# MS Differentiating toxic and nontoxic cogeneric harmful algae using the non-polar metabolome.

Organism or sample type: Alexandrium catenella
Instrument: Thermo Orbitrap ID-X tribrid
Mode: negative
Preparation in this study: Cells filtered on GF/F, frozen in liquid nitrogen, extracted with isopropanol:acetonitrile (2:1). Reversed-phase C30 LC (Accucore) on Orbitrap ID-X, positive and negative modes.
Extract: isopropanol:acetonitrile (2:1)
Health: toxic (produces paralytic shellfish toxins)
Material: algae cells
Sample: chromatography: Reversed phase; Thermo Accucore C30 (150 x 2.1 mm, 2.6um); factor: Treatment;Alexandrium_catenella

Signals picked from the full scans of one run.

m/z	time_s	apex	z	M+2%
197.808	42	2.0e7	-	-
195.811	42	1.5e7	-	-
199.805	42	8.8e6	-	-
153.869	42	2.2e6	-	-
201.802	42	1.9e6	-	-
155.866	42	1.7e6	-	-
205.840	42	1.2e6	-	-
207.837	42	1.1e6	-	-
257.820	42	6.5e5	-	-
255.823	42	6.0e5	-	-
160.842	42	6.2e6	1	100
164.836	42	2.0e6	-	-
345.130	43	1.1e6	-	-
283.130	43	8.8e5	1	-
295.119	43	6.3e5	1	-
713.474	44	2.1e6	1	30
258.062	44	5.0e5	1	-
216.981	44	9.4e5	-	-
252.902	45	8.0e6	1	92
244.870	45	3.4e6	1	44
253.903	45	2.1e6	1	71
216.937	45	1.6e6	1	40
263.931	45	1.4e6	1	44
366.881	45	9.0e5	1	102
279.921	45	7.6e5	-	-
243.874	45	6.2e5	1	-
182.930	45	6.1e5	1	-
266.925	45	6.1e5	1	-
262.931	45	5.8e6	1	60
242.873	45	2.6e6	1	3
256.896	45	2.4e6	1	11
376.910	45	1.3e6	1	65
155.911	45	1.0e6	1	69
444.898	45	5.2e5	1	62
281.918	45	5.1e5	1	20
226.966	46	8.9e5	-	-
234.841	46	6.1e5	1	51
266.044	48	7.1e5	1	29
386.939	48	1.2e6	1	41
326.065	48	6.6e5	1	-
272.960	49	4.9e6	1	27
487.306	49	2.1e6	1	32
273.960	49	1.3e6	1	-
341.124	49	9.1e5	1	-
296.078	49	5.1e5	-	-
379.116	49	4.9e5	1	39
158.978	49	6.8e6	1	14
159.979	49	9.9e5	1	-
297.134	49	7.6e5	1	-
371.127	49	5.2e5	1	34
723.503	50	1.4e6	1	11
507.157	50	5.9e5	1	61
207.837	50	6.9e5	-	-
195.812	51	6.1e5	-	-
153.868	52	8.6e5	-	-
405.132	52	7.8e5	-	-
155.865	52	6.2e5	-	-
389.137	52	1.0e6	1	34
197.808	53	2.1e7	1	48
195.811	53	1.6e7	1	-
201.802	53	2.3e6	-	-
193.816	53	8.9e5	-	-
205.840	53	8.2e5	-	-
319.095	53	7.5e5	1	33
325.129	54	1.4e6	1	-
423.179	54	8.2e5	1	23
465.190	54	5.4e5	1	29
350.126	54	1.4e6	1	-
242.177	54	5.1e5	-	-
399.166	55	5.3e5	-	-
158.975	56	2.1e6	-	-
449.150	56	1.1e6	1	-
221.082	58	7.5e5	1	-
1596.041	59	7.6e5	1	48
1113.708	62	9.2e5	1	29
534.229	65	5.9e5	1	-
293.176	67	8.7e5	-	-
499.172	71	7.4e5	1	-
431.184	72	2.3e6	1	2
197.808	73	1.5e6	-	-
717.334	74	9.9e6	1	7
552.319	75	6.5e5	1	-
265.148	78	4.5e6	1	5
208.098	78	6.1e5	1	-
562.956	79	8.7e5	-	-
719.349	79	1.1e7	1	8
197.808	79	3.2e6	-	-
195.811	79	2.6e6	-	-
199.805	79	1.7e6	-	-
709.321	79	5.3e5	1	-
297.153	80	6.5e6	1	5
985.517	80	7.0e5	1	23
547.251	83	6.0e5	-	-
527.254	84	5.0e5	-	-
536.345	84	6.1e5	1	-
545.254	85	2.0e6	1	-
623.268	85	1.9e6	1	6
555.280	86	3.3e7	1	5
669.258	86	1.8e6	1	7
509.277	86	7.1e5	1	-
821.452	86	1.4e6	1	11
1097.713	88	8.7e5	1	27
197.808	89	3.4e6	-	-
195.811	89	2.5e6	-	-
199.805	89	1.7e6	-	-
612.953	89	5.7e5	-	-
745.365	89	2.4e6	1	10
557.296	90	4.6e6	-	-
309.174	90	1.4e6	1	-
311.169	91	1.9e7	1	4
289.181	91	1.2e6	1	-
558.299	93	1.3e6	-	-
772.504	93	8.5e5	1	12
625.284	93	5.6e5	1	-
506.334	94	3.2e7	1	4
967.669	94	1.0e6	1	16
627.284	94	9.3e5	1	6
446.313	94	8.9e5	1	-
542.747	95	5.8e5	1	65
353.200	97	7.8e5	1	6
383.223	98	6.6e5	1	-
1097.713	99	7.4e5	1	31
421.227	99	1.9e6	1	4
662.950	101	2.7e6	1	-
606.364	103	2.6e7	1	7
448.261	103	6.0e6	1	5
365.248	103	9.8e5	1	-
562.253	103	6.9e5	1	-
651.299	103	5.2e5	1	-
1167.732	103	5.0e5	1	28
583.312	104	4.9e6	1	6
293.180	104	1.9e6	1	5
886.551	104	7.8e5	1	19
325.184	105	2.0e7	1	5
712.947	107	8.4e5	1	-
656.401	109	6.3e5	1	-
383.259	109	5.4e5	1	-
340.203	110	6.7e5	-	-
353.212	111	1.5e6	1	3
685.179	112	1.3e6	1	13
555.284	112	1.3e6	1	7
158.975	113	1.3e6	1	-
340.203	115	6.0e6	-	-
427.286	115	8.0e5	1	-
339.199	116	3.1e7	1	5
337.205	116	2.0e6	1	-
307.195	116	1.1e6	1	-
963.386	116	5.3e5	1	-
711.399	116	1.0e6	1	8
669.184	117	6.9e6	1	13
341.212	117	2.1e6	1	-
821.436	117	9.2e5	1	13
367.228	119	2.3e6	1	3
381.243	119	1.9e6	1	-
828.567	119	4.9e5	1	-
588.375	120	5.4e5	1	-
509.290	120	5.1e5	1	-
524.337	120	5.3e5	-	-
534.366	121	6.8e7	1	5
1023.732	121	3.1e6	1	19
762.944	121	2.0e6	1	-
369.243	121	1.9e6	1	-
474.344	121	1.6e6	1	3
1164.721	121	7.0e5	1	32
602.352	121	5.9e5	1	-
381.231	121	5.6e5	1	-
594.385	122	1.3e6	1	5
789.331	124	7.2e5	1	15
425.258	124	5.7e5	1	-
473.283	125	8.2e6	1	4
675.354	125	4.9e6	1	9
655.205	126	1.1e6	1	12
639.173	126	4.9e6	1	13
685.179	126	2.3e6	1	13
321.210	126	1.6e6	1	-
351.221	126	8.7e5	1	41
497.328	126	6.1e5	1	-
158.975	127	1.7e6	1	-
761.425	128	6.1e5	1	11
812.941	128	1.6e6	1	-
847.488	128	8.6e5	1	16
684.433	129	1.3e6	1	6
1005.507	129	1.3e6	1	-
987.496	129	7.8e5	1	-
397.275	129	1.6e7	1	4
835.452	130	9.2e6	1	11
795.274	130	5.3e5	1	-
537.329	130	5.2e5	1	-
681.296	131	8.0e5	1	-
1007.523	131	2.6e6	1	20
989.512	131	2.5e6	1	-
991.528	131	2.3e6	1	22
560.380	132	6.7e6	1	4
667.168	132	2.2e6	1	14
653.189	132	2.1e6	1	12
701.427	132	9.2e5	1	10
849.468	132	8.4e5	1	13
686.427	133	1.8e6	1	14
661.417	133	5.1e5	1	-
339.232	134	2.3e6	1	-
